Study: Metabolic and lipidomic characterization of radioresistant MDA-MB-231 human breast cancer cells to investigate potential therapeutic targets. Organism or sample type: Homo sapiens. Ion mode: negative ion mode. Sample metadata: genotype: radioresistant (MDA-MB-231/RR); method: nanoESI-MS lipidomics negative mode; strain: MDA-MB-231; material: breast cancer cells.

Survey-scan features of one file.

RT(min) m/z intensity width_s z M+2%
0.80 820.5 4.1e3 3 - -
0.80 1069.3 3.8e3 3 - -
0.80 775.8 2.8e3 1 - -
0.80 567.2 5.3e3 7 - -
0.80 557.0 4.8e3 13 - -
0.80 628.1 4.1e3 1 - -
0.80 716.5 3.2e3 13 - -
0.80 512.1 3.2e3 5 - -
0.80 606.0 3.1e3 5 - -
0.80 693.6 3.1e3 6 - -
0.80 1056.5 2.9e3 6 1 -
0.80 719.6 4.4e3 5 - -
0.80 630.3 4.4e3 11 - -
0.80 1064.8 3.2e3 9 - -
0.80 575.5 3.2e3 6 - -
0.81 594.9 5.1e3 1 - -
0.81 581.8 4.0e3 3 - -
0.81 667.2 3.5e3 5 - -
0.81 591.2 3.4e3 10 - -
0.81 748.2 3.3e3 1 - -
0.81 587.3 6.9e3 2 - -
0.81 583.9 6.8e3 3 - -
0.81 835.5 4.6e3 7 - -
0.81 805.5 4.4e3 15 - -
0.81 510.3 3.9e3 7 - -
0.81 1062.7 3.4e3 7 - -
0.81 832.4 3.3e3 6 - -
0.81 763.3 2.8e3 1 - -
0.81 887.6 6.3e3 7 - -
0.81 600.0 4.3e3 8 - -
0.81 534.0 3.9e3 14 - -
0.81 633.4 3.6e3 5 - -
0.81 576.9 3.4e3 1 - -
0.81 579.0 4.3e3 6 - -
0.81 630.2 3.9e3 5 - -
0.81 1067.9 2.9e3 2 - -
0.82 568.4 6.4e3 1 1 -
0.82 596.7 5.7e3 1 - -
0.82 861.5 3.1e3 12 - -
0.82 1056.7 2.8e3 1 - -
0.82 640.1 4.5e3 6 - -
0.82 784.4 4.3e3 9 - -
0.82 766.5 4.1e3 7 - -
0.82 718.6 7.1e3 6 - -
0.82 611.7 6.1e3 2 - -
0.82 539.1 5.9e3 7 - -
0.82 764.6 4.3e3 4 - -
0.82 722.6 3.5e3 7 - -
0.82 549.6 3.5e3 4 - -
0.82 791.4 3.3e3 4 1 -
0.82 744.6 3.3e3 3 - -
0.82 635.0 2.8e3 4 - -
0.82 557.5 3.2e3 2 - -
0.82 746.7 2.9e3 3 - -
0.82 606.4 4.9e3 4 - -
0.82 784.5 3.8e3 2 - -
0.82 617.3 3.4e3 3 - -
0.82 844.4 3.4e3 14 - -
0.83 607.8 5.1e3 3 - -
0.83 615.5 4.2e3 2 - -
0.83 758.9 3.5e3 1 - -
0.83 1059.5 3.1e3 9 - -
0.83 638.3 3.0e3 3 - -
0.83 886.6 6.2e3 8 1 -
0.83 759.0 4.5e3 6 - -
0.83 1064.4 3.5e3 6 - -
0.83 533.1 3.0e3 11 - -
0.83 597.3 4.9e3 8 - -
0.83 1036.7 3.1e3 4 - -
0.83 588.6 3.1e3 8 - -
0.83 778.5 3.0e3 8 - -
0.83 864.7 2.9e3 5 - -
0.83 533.5 2.9e3 11 - -
0.83 590.1 5.3e3 8 - -
0.83 833.3 4.4e3 12 - -
0.83 810.8 3.0e3 6 - -
0.83 1012.5 2.9e3 6 - -
0.83 751.5 2.9e3 4 - -
0.83 761.5 5.6e3 2 1 -
0.83 592.4 4.8e3 1 - -
0.83 1038.1 3.1e3 9 - -
0.84 609.9 7.0e3 3 - -
0.84 539.1 6.0e3 5 1 -
0.84 593.4 3.9e3 3 - -
0.84 613.7 3.9e3 4 - -
0.84 635.9 3.0e3 5 - -
0.84 1014.0 2.9e3 3 - -
0.84 807.2 6.4e3 1 - -
0.84 790.3 6.1e3 5 1 -
0.84 863.6 4.4e3 3 - -
0.84 1068.7 3.8e3 16 - -
0.84 631.3 3.5e3 5 - -
0.84 865.4 3.1e3 4 - -
0.84 600.5 3.0e3 3 - -
0.84 1043.1 2.9e3 4 - -
0.84 639.8 3.8e3 8 - -
0.84 746.5 3.7e3 8 - -
0.84 566.8 3.4e3 2 - -
0.84 1059.0 3.0e3 3 - -
0.84 842.5 2.9e3 2 - -
0.84 747.9 5.6e3 1 - -
0.84 618.1 4.1e3 9 - -
0.84 805.6 3.9e3 14 - -
0.84 601.0 3.6e3 7 - -
0.84 1012.8 2.9e3 1 1 -
0.84 1030.1 2.8e3 5 - -
0.84 578.2 7.1e3 4 - -
0.84 592.2 6.1e3 7 - -
0.84 598.1 4.4e3 15 - -
0.84 750.6 4.2e3 9 - -
0.84 667.2 4.2e3 3 - -
0.84 1040.6 3.8e3 4 - -
0.84 721.6 3.4e3 7 - -
0.84 810.6 3.2e3 6 - -
0.84 1087.6 3.1e3 13 - -
0.84 548.8 3.0e3 5 - -
0.85 774.7 4.7e3 2 - -
0.85 576.2 4.6e3 7 - -
0.85 556.5 4.1e3 9 - -
0.85 1061.1 3.5e3 2 - -
0.85 1040.3 3.3e3 15 - -
0.85 633.9 3.3e3 16 - -
0.85 1070.4 2.8e3 5 - -
0.85 559.3 6.3e3 4 - -
0.85 581.7 4.6e3 6 - -
0.85 757.7 4.3e3 5 - -
0.85 511.1 4.1e3 5 1 -
0.85 835.0 3.7e3 3 - -
0.85 764.5 3.2e3 13 1 -
0.85 577.3 3.1e3 4 - -
0.85 641.9 3.1e3 8 - -
0.85 1042.8 3.0e3 3 1 -
0.85 883.6 3.0e3 4 - -
0.85 742.6 2.8e3 6 - -
0.85 1068.5 4.3e3 10 - -
0.85 509.5 3.3e3 2 - -
0.85 639.1 3.1e3 6 - -
0.85 751.6 2.9e3 8 - -
0.85 509.2 5.6e3 5 - -
0.85 835.8 4.0e3 3 - -
0.85 783.5 3.4e3 6 - -
0.85 1086.5 3.0e3 4 1 -
0.85 1040.9 3.0e3 5 - -
0.86 534.6 6.3e3 4 - -
0.86 560.0 4.6e3 6 - -
0.86 844.5 4.0e3 6 - -
0.86 589.0 3.8e3 9 - -
0.86 590.8 3.2e3 6 - -
0.86 643.0 3.0e3 2 - -
0.86 569.4 2.9e3 4 - -
0.86 846.4 2.8e3 8 - -
0.86 1014.7 2.8e3 5 1 -
0.86 719.6 5.7e3 6 - -
0.86 550.1 4.9e3 7 - -
0.86 776.6 4.2e3 4 1 -
0.86 591.3 3.9e3 4 - -
0.86 748.7 5.2e3 3 1 -
0.86 810.3 5.0e3 10 - -
0.86 552.1 4.8e3 12 1 -
0.86 784.1 4.6e3 6 - -
0.86 580.8 4.1e3 5 - -
0.86 775.6 4.0e3 8 - -
0.86 1038.6 3.7e3 5 - -
0.86 540.0 3.2e3 4 - -
0.86 507.1 3.0e3 5 - -
0.86 693.5 2.8e3 2 - -
0.86 818.4 6.4e3 5 1 -
0.86 578.4 5.7e3 2 - -
0.86 1088.1 4.3e3 1 - -
0.86 834.4 4.2e3 9 - -
0.86 598.4 4.1e3 3 - -
0.86 833.5 3.9e3 8 - -
0.86 591.2 3.9e3 7 - -
0.86 580.2 6.3e3 9 - -
0.86 588.0 4.9e3 7 - -
0.86 642.2 4.3e3 5 - -
0.86 557.2 4.2e3 5 - -
0.86 551.1 3.7e3 3 - -
0.86 576.9 3.6e3 8 - -
0.87 863.6 5.2e3 6 - -
0.87 792.5 3.6e3 5 - -
0.87 624.1 3.6e3 8 - -
0.87 1052.4 3.0e3 2 - -
0.87 720.6 3.5e3 7 - -
0.87 577.4 3.5e3 2 - -
0.87 1013.5 3.1e3 2 - -
0.87 578.1 6.3e3 4 - -
0.87 607.0 5.8e3 7 - -
0.87 750.8 3.7e3 2 - -
0.87 579.1 4.9e3 5 - -
0.87 784.9 4.0e3 2 - -
0.87 833.9 3.8e3 7 - -
0.87 1088.7 3.0e3 12 - -
0.87 865.5 3.0e3 3 1 -
0.87 771.6 3.0e3 2 - -
0.87 837.6 2.9e3 7 - -
0.88 608.0 6.7e3 6 - -
0.88 592.1 6.0e3 7 - -
0.88 614.6 4.2e3 9 - -
0.88 819.4 4.1e3 4 - -
0.88 832.2 4.0e3 4 - -
0.88 618.1 3.9e3 6 1 -
0.88 861.8 3.9e3 1 - -
0.88 558.0 3.8e3 2 - -
0.88 549.1 3.6e3 5 - -
0.88 744.6 3.3e3 4 - -
0.88 634.2 3.2e3 8 - -
0.88 1085.9 3.0e3 2 - -
0.88 548.3 2.9e3 1 - -
0.88 1036.9 2.9e3 5 - -
0.88 576.3 4.2e3 2 - -
0.88 1060.4 2.9e3 2 - -
0.88 748.5 5.5e3 6 1 -
0.88 747.0 3.4e3 2 - -
0.88 791.4 2.9e3 6 - -
0.88 613.7 5.3e3 19 - -
0.88 590.0 5.2e3 10 - -
0.88 1062.3 3.4e3 4 - -
0.88 816.5 3.2e3 10 - -
0.88 883.6 3.0e3 1 - -
0.88 637.2 2.8e3 9 - -
0.89 596.0 6.7e3 2 - -
0.89 1063.7 4.1e3 12 1 -
0.89 790.8 3.7e3 1 - -
0.89 511.3 3.6e3 2 - -
0.89 576.6 2.9e3 3 - -
0.89 1041.8 2.9e3 8 - -
0.89 864.6 2.8e3 7 - -
0.89 584.0 6.4e3 1 - -
0.89 539.0 5.7e3 12 - -
0.89 719.6 4.2e3 6 - -
0.89 616.9 4.1e3 8 - -
0.89 567.0 4.1e3 3 - -
0.89 831.5 3.7e3 18 - -
0.89 640.8 3.1e3 7 - -
0.89 538.4 4.6e3 4 - -
0.89 776.5 3.2e3 5 - -
0.89 806.7 4.8e3 9 - -
0.89 560.4 4.7e3 5 - -
0.89 632.2 4.6e3 2 1 -
0.89 549.9 3.4e3 2 - -
0.89 886.6 6.9e3 4 - -
0.89 836.3 3.9e3 7 - -
0.89 588.8 3.8e3 8 - -
0.89 1064.0 3.0e3 1 - -
0.89 628.2 3.0e3 6 1 -
0.90 818.4 5.8e3 4 - -
0.90 758.3 4.2e3 5 - -
0.90 888.7 3.5e3 7 - -
0.90 667.1 3.5e3 2 1 -
0.90 742.6 3.2e3 5 - -
0.90 861.6 3.0e3 6 - -
0.90 1069.4 3.0e3 8 - -
0.90 774.6 2.9e3 1 - -
0.90 558.6 5.4e3 4 - -
0.90 632.4 4.6e3 3 - -
0.90 632.0 4.5e3 10 - -
0.90 607.7 4.3e3 1 - -
0.90 1040.5 2.9e3 2 - -
0.90 654.3 2.8e3 3 - -
0.90 587.9 5.8e3 8 - -
0.90 577.1 3.8e3 7 - -
0.90 640.1 3.8e3 8 - -
0.90 559.6 3.8e3 1 - -
0.90 1042.5 3.1e3 1 1 -
0.90 1030.9 2.8e3 7 - -
0.90 568.2 6.3e3 8 - -
0.90 887.8 5.2e3 1 - -
0.90 1097.9 2.8e3 1 - -
0.90 718.5 6.3e3 4 - -
0.90 819.6 4.2e3 2 1 -
0.90 722.6 3.8e3 13 - -
0.90 591.7 3.5e3 4 - -
0.90 599.1 2.9e3 13 - -
0.90 508.3 2.8e3 5 - -
0.91 559.2 6.6e3 3 - -
0.91 556.9 4.9e3 5 - -
0.91 1067.2 4.3e3 13 - -
0.91 538.6 4.1e3 3 - -
0.91 1014.5 3.3e3 7 - -
0.91 658.2 3.2e3 3 - -
0.91 804.9 3.0e3 6 - -
0.91 1058.5 2.9e3 4 1 -
0.91 608.3 7.0e3 8 - -
0.91 836.6 4.5e3 2 - -
0.91 819.4 4.1e3 5 - -
0.91 575.7 3.4e3 3 - -
0.91 745.6 3.3e3 7 - -
0.91 533.0 3.1e3 7 - -
0.91 771.7 3.0e3 3 - -
0.91 883.5 3.0e3 4 - -
0.91 1042.5 2.8e3 4 - -
0.91 1109.3 2.8e3 1 - -
0.91 536.1 6.7e3 4 - -
0.91 887.6 5.6e3 4 - -
0.91 535.8 4.7e3 1 - -
0.91 539.8 3.1e3 4 - -
0.91 558.9 7.0e3 9 - -
0.91 790.6 4.5e3 2 1 -
0.91 593.2 4.4e3 8 - -
0.91 774.5 4.1e3 6 - -
0.91 1064.9 3.4e3 2 - -
0.91 551.0 3.4e3 9 - -
0.92 785.1 7.0e3 4 - -
0.92 612.1 6.8e3 12 - -
0.92 748.6 5.4e3 3 - -
0.92 511.5 2.9e3 2 - -
0.92 561.5 6.2e3 9 - -
0.92 667.3 4.2e3 5 1 -
0.92 835.6 3.7e3 2 1 -
0.92 569.2 3.3e3 4 - -
0.92 510.2 2.9e3 4 - -
0.92 609.0 6.6e3 3 - -
0.92 886.6 5.3e3 4 - -
0.92 511.2 5.0e3 2 - -
0.92 626.2 4.7e3 11 1 -
0.92 551.3 3.7e3 8 - -
0.92 589.4 3.3e3 2 - -
0.92 509.0 4.7e3 4 - -
0.92 1067.5 4.4e3 4 - -
0.92 617.3 3.9e3 8 - -
0.92 590.7 3.2e3 2 - -
0.92 746.6 3.1e3 3 - -
0.92 1086.0 2.9e3 1 - -
0.92 773.5 2.9e3 9 - -
0.92 766.5 4.8e3 7 - -
0.92 632.6 3.8e3 3 - -
0.92 577.2 3.7e3 6 - -
0.92 556.6 3.4e3 1 - -
0.92 618.0 3.4e3 5 - -
0.92 1060.2 3.2e3 6 - -
0.92 883.5 2.8e3 4 - -
0.93 611.4 6.1e3 6 - -
0.93 552.2 4.5e3 6 - -
0.93 1031.0 3.6e3 3 1 -
0.93 593.4 5.6e3 7 - -
0.93 749.6 4.2e3 5 - -
0.93 639.3 2.9e3 4 - -
0.93 587.7 4.3e3 6 - -
0.93 844.5 2.9e3 6 - -
0.93 533.2 3.9e3 8 - -
0.93 1037.2 3.1e3 1 - -
0.93 810.1 3.0e3 1 - -
0.93 1060.6 2.9e3 5 - -
0.93 844.2 2.8e3 3 - -
0.93 561.2 7.1e3 11 - -
0.93 607.2 6.7e3 4 - -
0.93 608.0 6.4e3 3 - -
0.93 615.7 5.4e3 1 - -
0.93 550.1 5.0e3 11 - -
0.93 638.3 4.0e3 3 - -
0.93 721.6 3.9e3 6 - -
0.93 804.4 3.9e3 8 - -
0.93 758.9 3.7e3 3 - -
0.93 762.6 3.6e3 3 - -
0.93 819.2 3.2e3 1 - -
0.93 633.6 2.8e3 3 - -
0.94 747.6 7.0e3 2 - -
0.94 861.6 4.6e3 3 - -
0.94 1012.5 3.6e3 6 1 -
0.94 721.6 3.1e3 5 - -
0.94 583.7 6.9e3 7 - -
0.94 559.6 3.8e3 4 - -
0.94 863.9 2.9e3 1 - -
0.94 1063.0 2.9e3 2 - -
0.94 615.0 4.4e3 6 - -
0.94 1065.6 4.1e3 2 1 -
0.94 630.2 3.6e3 9 - -
0.94 569.4 3.4e3 3 - -
0.94 510.2 3.0e3 9 - -
0.94 783.7 4.7e3 4 - -
0.94 1040.3 3.8e3 9 - -
0.94 624.0 3.6e3 13 - -
0.94 626.1 3.5e3 13 - -
0.94 667.2 3.3e3 5 - -
0.95 806.9 4.7e3 1 - -
0.95 665.9 4.1e3 1 - -
0.95 790.7 4.0e3 1 - -
0.95 1068.5 3.6e3 22 - -
0.95 832.1 3.6e3 3 - -
0.95 591.3 3.2e3 4 - -
0.95 764.7 3.0e3 3 - -
0.95 1086.4 2.8e3 5 1 -
0.95 809.8 4.6e3 21 - -
0.95 863.6 4.5e3 8 - -
0.95 641.4 3.3e3 1 - -
0.95 587.5 6.9e3 2 - -
0.95 590.1 5.8e3 13 - -
0.95 600.1 4.8e3 9 1 -
0.95 834.3 4.5e3 9 - -
0.95 510.9 4.3e3 3 - -
0.95 783.7 4.0e3 2 - -
0.95 534.1 3.9e3 7 - -
0.95 1089.5 3.8e3 1 - -
0.95 633.1 3.6e3 2 - -
0.95 638.0 3.2e3 13 - -
0.95 639.2 3.1e3 15 - -
0.95 832.9 2.9e3 4 - -
0.95 818.4 5.5e3 6 - -
0.95 639.9 4.4e3 1 - -
